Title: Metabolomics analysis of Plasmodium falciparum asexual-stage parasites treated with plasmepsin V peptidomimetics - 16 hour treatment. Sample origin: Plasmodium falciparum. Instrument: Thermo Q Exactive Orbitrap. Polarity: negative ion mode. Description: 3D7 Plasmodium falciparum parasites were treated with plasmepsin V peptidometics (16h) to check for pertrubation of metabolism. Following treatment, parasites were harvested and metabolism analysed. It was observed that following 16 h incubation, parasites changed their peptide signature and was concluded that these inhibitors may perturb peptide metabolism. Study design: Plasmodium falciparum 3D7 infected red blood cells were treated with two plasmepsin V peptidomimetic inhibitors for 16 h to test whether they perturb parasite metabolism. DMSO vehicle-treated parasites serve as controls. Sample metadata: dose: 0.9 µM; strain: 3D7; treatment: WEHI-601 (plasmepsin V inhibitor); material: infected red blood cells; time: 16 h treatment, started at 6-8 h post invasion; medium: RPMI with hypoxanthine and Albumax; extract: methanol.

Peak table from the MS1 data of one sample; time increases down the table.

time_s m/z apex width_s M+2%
296 590.815 2.1e5 165 -
296 377.136 7.8e4 7 -
297 380.890 6.8e4 16 -
298 368.884 1.1e5 7 -
298 294.869 9.5e4 20 -
298 701.526 6.8e4 10 -
298 357.908 6.0e4 16 -
300 207.953 3.4e5 106 -
300 101.989 1.5e5 83 -
300 228.894 9.2e4 12 -
300 837.549 8.8e4 7 -
300 122.980 6.2e4 8 -
301 719.766 8.1e4 11 -
301 222.915 6.6e4 12 -
301 270.928 6.5e4 9 -
302 122.977 1.2e5 15 -
302 469.340 6.1e4 8 -
303 124.972 1.5e5 82 -
303 122.958 1.4e5 25 -
303 100.979 1.2e5 31 -
303 188.911 1.2e5 7 -
303 379.889 7.8e4 9 -
303 354.052 7.2e4 10 -
303 707.772 6.4e4 6 -
303 122.985 5.5e4 12 -
304 441.864 1.5e5 72 -
304 485.854 8.7e4 13 -
304 495.842 8.5e4 12 -
304 557.842 7.0e4 5 -
304 872.667 6.0e4 8 -
306 185.971 2.3e5 102 -
306 273.925 1.4e5 6 -
306 674.800 6.6e4 7 -
307 123.902 2.1e5 21 -
307 381.203 6.7e4 13 -
307 754.084 6.5e4 14 -
308 402.872 2.4e5 77 -
308 145.979 1.7e5 35 -
308 168.962 1.2e5 33 -
308 473.859 9.6e4 25 -
308 228.976 8.6e4 10 -
308 116.935 8.1e4 8 -
308 235.170 7.8e4 10 -
309 125.900 1.2e5 36 -
309 508.837 7.7e4 8 -
309 157.051 6.5e4 10 -
310 172.040 2.8e5 87 -
310 673.484 1.0e5 12 -
311 206.047 1.1e5 15 -
311 119.050 7.7e4 19 -
311 850.525 6.4e4 10 -
312 295.406 1.4e5 18 -
312 621.816 1.1e5 7 -
312 780.761 1.0e5 12 -
312 420.877 7.9e4 12 -
312 801.510 6.7e4 9 -
313 792.551 9.5e4 7 -
313 250.037 8.8e4 21 -
313 970.686 8.7e4 36 -
314 833.518 6.4e4 22 -
315 116.929 3.4e5 170 -
315 314.900 3.1e5 168 -
315 614.802 9.8e4 8 -
315 164.964 7.4e4 8 -
315 524.869 6.7e4 14 -
316 431.869 1.6e5 30 -
316 442.864 9.9e4 29 -
316 172.134 8.8e4 8 -
317 208.954 2.1e5 109 -
317 188.968 1.3e5 10 -
317 368.885 1.3e5 10 -
317 683.442 8.7e4 10 -
318 100.979 9.8e4 15 -
318 228.894 8.2e4 10 -
319 696.779 8.6e4 11 -
319 222.915 7.5e4 7 -
319 228.888 7.4e4 10 -
319 170.997 7.0e4 9 -
320 122.977 1.3e5 13 -
320 188.916 9.4e4 23 -
320 206.970 8.8e4 9 -
320 228.901 8.4e4 5 -
320 122.955 7.6e4 8 -
320 719.265 7.4e4 9 -
320 100.002 5.8e4 17 -
321 348.388 2.6e5 171 -
321 790.544 8.2e4 12 -
321 643.797 6.5e4 9 -
321 325.904 5.7e4 28 -
322 526.835 1.8e5 63 -
322 723.511 8.5e4 10 -
322 932.588 6.3e4 8 -
324 188.907 1.2e5 17 -
324 141.982 1.0e5 15 -
324 100.973 7.9e4 6 -
324 206.930 7.4e4 23 -
324 547.828 6.0e4 7 -
325 122.958 1.1e5 8 -
325 188.962 1.0e5 11 -
325 789.551 9.5e4 10 -
